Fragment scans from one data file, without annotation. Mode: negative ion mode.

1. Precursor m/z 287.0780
41.9956:100 144.0410:81 187.0498:26 59.0121:15 201.0608:15 244.0715:15 172.0288:12 227.1981:12 229.0438:12 194.0389:9 61.9823:6 158.0436:6 180.0005:6 193.0337:6 225.0335:6 87.0549:3 101.0587:3 109.0659:3 116.9213:3 118.0268:3 123.0061:3 159.0558:3

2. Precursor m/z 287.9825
228.1947:100 90.9846:50 99.9179:50 100.9274:50 128.0291:50 138.9987:50 140.9574:50 216.0410:50

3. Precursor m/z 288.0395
88.0355:100 184.0283:100 130.0455:60 228.0130:60 228.2058:20 283.2607:20

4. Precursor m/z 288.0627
88.0369:100 228.1976:50 41.9975:25 59.0089:25 114.0163:25 131.0395:25 134.0194:25 150.0396:25 171.0587:25

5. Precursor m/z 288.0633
61.9855:100 109.0365:80 59.0088:60 159.0291:60 228.2035:60 41.9955:40 44.9939:40 152.0446:40 173.0662:40 182.0181:40 226.0067:40 112.9832:20 147.0282:20 160.0357:20 216.0702:20 244.0669:20

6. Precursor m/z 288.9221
94.9208:100 198.0402:46 92.9248:36 59.0131:14 201.9907:9 41.9956:5 61.9822:5 108.0499:5 110.0218:5 135.0232:5 197.0286:5 229.1795:5 230.0086:5 245.0323:5

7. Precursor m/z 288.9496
198.9518:100 103.0003:61 59.0122:46 96.9686:44 78.9534:23 120.9746:23 42.9981:15 114.9801:15 192.9559:15 193.0320:15 88.9846:8 96.9561:8 119.9814:8 139.0686:8 148.9520:8 174.9914:8 180.9336:8 180.9487:8 197.9537:8 217.0306:8 234.9505:8 252.9559:8

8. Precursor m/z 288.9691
103.0015:100 114.9994:66 71.0095:55 59.0099:39 193.0334:9 89.0188:6

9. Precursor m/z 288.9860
252.9693:100 89.0203:91 115.0192:91 154.9442:88 160.0359:61 174.9857:55 42.9962:52 192.9968:34 234.9526:22 198.9537:14 180.9373:11 208.9532:11 43.0137:7 59.0100:7 136.9310:7 172.9539:7 204.0280:7 41.9984:4 76.9652:4 155.9377:4 226.9636:4 234.9655:4

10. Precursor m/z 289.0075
160.0412:100 59.0110:19 116.0491:19 204.0299:19

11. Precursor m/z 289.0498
103.0003:100 165.0622:87 59.0111:73 72.9906:34 211.0718:34 137.0722:28 143.0460:18 193.0631:18 255.0623:18 109.0367:15 123.0544:15 149.0684:15 74.0202:11 101.0024:11 110.0544:11 128.0311:11 175.0507:11 181.0620:11 41.9957:8 87.0052:8 89.0243:8 92.0493:8

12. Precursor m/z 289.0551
160.0358:100 204.0238:13 59.0099:11 157.0081:9 116.0460:4 161.0420:4 61.9889:3 229.1733:3 229.2094:3
